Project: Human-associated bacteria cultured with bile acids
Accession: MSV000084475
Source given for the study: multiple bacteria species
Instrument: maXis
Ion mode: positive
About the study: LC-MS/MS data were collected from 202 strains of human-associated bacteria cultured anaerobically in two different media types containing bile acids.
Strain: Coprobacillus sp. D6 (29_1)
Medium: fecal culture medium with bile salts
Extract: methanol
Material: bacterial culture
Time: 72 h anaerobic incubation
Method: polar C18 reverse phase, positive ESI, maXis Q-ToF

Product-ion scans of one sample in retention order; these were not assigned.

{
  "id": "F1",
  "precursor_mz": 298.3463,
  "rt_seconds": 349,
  "mass_to_charge": [84.961, 86.990, 100.931, 166.902, 178.825, 186.221, 191.057, 196.888, 295.185, 298.344],
  "relInt": [11, 9, 5, 6, 5, 27, 5, 8, 7, 100]
}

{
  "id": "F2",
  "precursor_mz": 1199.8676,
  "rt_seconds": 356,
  "mass_to_charge": [415.282, 416.286, 417.289, 433.293, 434.296, 807.575, 808.579, 809.581],
  "relInt": [100, 27, 5, 16, 5, 26, 14, 4]
}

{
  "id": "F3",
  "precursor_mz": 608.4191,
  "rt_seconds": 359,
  "mass_to_charge": [215.178, 339.270, 357.279, 358.282, 403.271, 404.269, 431.248, 432.253, 449.256, 467.270],
  "relInt": [5, 7, 100, 19, 5, 4, 24, 6, 29, 17]
}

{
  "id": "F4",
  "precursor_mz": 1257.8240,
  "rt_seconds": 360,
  "mass_to_charge": [473.241, 474.244, 475.239, 476.240, 477.240, 865.526, 866.530],
  "relInt": [100, 23, 35, 10, 3, 4, 4]
}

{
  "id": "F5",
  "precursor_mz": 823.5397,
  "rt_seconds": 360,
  "mass_to_charge": [431.246, 432.251, 448.246, 449.255, 467.267, 508.220, 556.165, 627.387, 628.393, 823.537],
  "relInt": [17, 10, 10, 11, 9, 6, 8, 9, 7, 100]
}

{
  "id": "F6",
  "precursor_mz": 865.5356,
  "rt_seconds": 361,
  "mass_to_charge": [80.948, 415.279, 431.251, 437.271, 438.268, 439.279, 473.243, 474.245, 475.233, 824.550],
  "relInt": [16, 10, 18, 23, 19, 11, 100, 36, 24, 19]
}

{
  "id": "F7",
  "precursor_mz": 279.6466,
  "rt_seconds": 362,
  "mass_to_charge": [86.098, 104.108, 139.035, 156.891, 184.073, 210.966, 213.923, 216.975, 225.134, 234.143],
  "relInt": [20, 63, 16, 15, 100, 17, 50, 17, 23, 33]
}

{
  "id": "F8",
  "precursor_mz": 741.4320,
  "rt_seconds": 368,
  "mass_to_charge": [281.003, 299.028, 374.250, 449.091, 546.616, 569.167, 591.188, 592.182, 593.273, 741.430],
  "relInt": [11, 8, 9, 11, 13, 10, 12, 8, 10, 100]
}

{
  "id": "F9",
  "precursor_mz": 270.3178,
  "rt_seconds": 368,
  "mass_to_charge": [88.074, 102.125, 112.018, 133.925, 186.223, 187.224, 197.085, 207.881, 222.139, 270.316],
  "relInt": [7, 7, 7, 6, 23, 5, 5, 6, 9, 100]
}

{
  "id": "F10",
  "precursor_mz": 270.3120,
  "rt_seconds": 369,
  "mass_to_charge": [85.101, 113.964, 131.088, 136.934, 147.082, 150.140, 186.221, 187.878, 204.125, 204.860],
  "relInt": [23, 22, 27, 21, 23, 24, 100, 28, 25, 24]
}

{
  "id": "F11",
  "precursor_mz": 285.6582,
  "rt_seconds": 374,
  "mass_to_charge": [93.071, 130.050, 151.938, 186.989, 191.968, 194.047, 198.850, 215.904, 244.953, 245.127],
  "relInt": [61, 61, 60, 60, 92, 100, 64, 63, 58, 68]
}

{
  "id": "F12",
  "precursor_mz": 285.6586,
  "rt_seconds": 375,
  "mass_to_charge": [95.083, 96.937, 116.972, 175.118, 207.874, 209.011, 237.875, 245.150, 255.111, 280.011],
  "relInt": [68, 93, 84, 79, 81, 100, 74, 72, 75, 96]
}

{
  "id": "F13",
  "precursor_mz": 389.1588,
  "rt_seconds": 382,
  "mass_to_charge": [91.054, 211.025, 212.022, 229.036, 247.046, 248.049, 249.042, 287.053, 305.068, 323.082],
  "relInt": [18, 32, 12, 72, 100, 18, 16, 47, 31, 10]
}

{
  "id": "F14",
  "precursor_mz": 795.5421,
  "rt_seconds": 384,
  "mass_to_charge": [81.071, 111.117, 133.971, 184.075, 349.142, 545.158, 614.547, 643.214, 767.227, 795.548],
  "relInt": [6, 6, 6, 6, 6, 8, 7, 6, 6, 100]
}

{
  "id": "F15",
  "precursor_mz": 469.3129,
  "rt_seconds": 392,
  "mass_to_charge": [184.076, 297.164, 355.270, 377.034, 398.261, 415.306, 440.841, 445.109, 467.243, 469.313],
  "relInt": [9, 9, 8, 8, 8, 8, 8, 10, 10, 100]
}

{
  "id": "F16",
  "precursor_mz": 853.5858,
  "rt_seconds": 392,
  "mass_to_charge": [138.058, 184.889, 305.982, 322.862, 403.243, 514.795, 556.971, 667.515, 670.637, 853.578],
  "relInt": [6, 9, 17, 7, 6, 7, 7, 7, 10, 100]
}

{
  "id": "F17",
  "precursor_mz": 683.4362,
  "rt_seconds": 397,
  "mass_to_charge": [164.930, 191.027, 191.122, 214.133, 259.168, 315.009, 319.229, 417.138, 487.270, 683.432],
  "relInt": [12, 9, 9, 8, 18, 9, 9, 10, 13, 100]
}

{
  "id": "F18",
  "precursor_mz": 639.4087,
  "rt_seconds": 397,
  "mass_to_charge": [158.128, 226.183, 227.121, 302.166, 305.218, 345.242, 413.364, 636.378, 637.105, 639.410],
  "relInt": [5, 8, 6, 6, 6, 10, 7, 6, 13, 100]
}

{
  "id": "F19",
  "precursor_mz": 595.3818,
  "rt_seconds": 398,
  "mass_to_charge": [95.083, 120.988, 121.026, 184.894, 213.058, 223.142, 313.138, 479.256, 530.285, 595.379],
  "relInt": [8, 6, 8, 7, 11, 8, 6, 8, 7, 100]
}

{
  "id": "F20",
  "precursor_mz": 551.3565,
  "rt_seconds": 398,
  "mass_to_charge": [186.911, 215.148, 241.037, 278.192, 287.153, 309.338, 381.197, 384.249, 530.482, 551.358],
  "relInt": [10, 10, 10, 11, 10, 12, 13, 10, 11, 100]
}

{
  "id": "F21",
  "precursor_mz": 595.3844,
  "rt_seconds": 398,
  "mass_to_charge": [85.104, 128.060, 243.135, 291.119, 293.152, 324.805, 353.796, 409.107, 432.084, 595.383],
  "relInt": [11, 11, 16, 13, 12, 12, 11, 15, 11, 100]
}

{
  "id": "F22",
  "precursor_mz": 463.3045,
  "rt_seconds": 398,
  "mass_to_charge": [127.035, 149.128, 153.018, 195.070, 199.096, 237.045, 285.933, 330.727, 442.852, 463.304],
  "relInt": [10, 9, 11, 10, 14, 8, 9, 8, 8, 100]
}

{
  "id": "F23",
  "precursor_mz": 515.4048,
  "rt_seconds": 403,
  "mass_to_charge": [83.060, 84.064, 87.056, 283.260, 455.333, 456.339],
  "relInt": [100, 6, 2, 3, 16, 7]
}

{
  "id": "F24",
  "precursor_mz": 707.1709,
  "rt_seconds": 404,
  "mass_to_charge": [184.074, 236.940, 339.144, 347.800, 358.067, 470.562, 633.155, 687.415, 704.491, 707.171],
  "relInt": [28, 4, 4, 5, 6, 5, 4, 5, 4, 100]
}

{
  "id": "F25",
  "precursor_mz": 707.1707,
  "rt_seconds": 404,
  "mass_to_charge": [109.098, 184.075, 185.069, 209.079, 301.064, 355.070, 497.236, 509.737, 705.482, 707.164],
  "relInt": [4, 34, 10, 5, 4, 4, 4, 4, 5, 100]
}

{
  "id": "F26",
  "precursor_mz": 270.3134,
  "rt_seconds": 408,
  "mass_to_charge": [83.090, 125.095, 136.065, 157.894, 186.223, 187.080, 229.223, 254.250, 268.264, 270.316],
  "relInt": [4, 4, 3, 3, 53, 3, 4, 5, 3, 100]
}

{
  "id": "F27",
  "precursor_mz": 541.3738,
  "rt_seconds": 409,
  "mass_to_charge": [152.083, 184.889, 200.951, 209.051, 252.871, 256.271, 264.261, 357.070, 539.315, 541.372],
  "relInt": [11, 15, 13, 11, 12, 14, 33, 17, 13, 100]
}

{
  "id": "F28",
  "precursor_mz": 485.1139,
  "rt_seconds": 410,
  "mass_to_charge": [95.089, 156.111, 171.106, 172.952, 177.089, 195.044, 211.027, 300.827, 319.269, 485.108],
  "relInt": [25, 44, 36, 26, 25, 27, 21, 23, 25, 100]
}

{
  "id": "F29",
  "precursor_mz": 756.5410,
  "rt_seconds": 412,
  "mass_to_charge": [86.097, 146.982, 184.073, 551.508, 552.512, 573.481, 574.484, 697.465, 698.483, 756.552],
  "relInt": [6, 25, 100, 10, 5, 7, 9, 7, 8, 12]
}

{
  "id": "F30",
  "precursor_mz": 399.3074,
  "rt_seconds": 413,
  "mass_to_charge": [88.039, 121.066, 135.124, 166.139, 194.953, 252.275, 285.946, 295.803, 298.274, 399.308],
  "relInt": [3, 7, 3, 3, 3, 3, 3, 3, 11, 100]
}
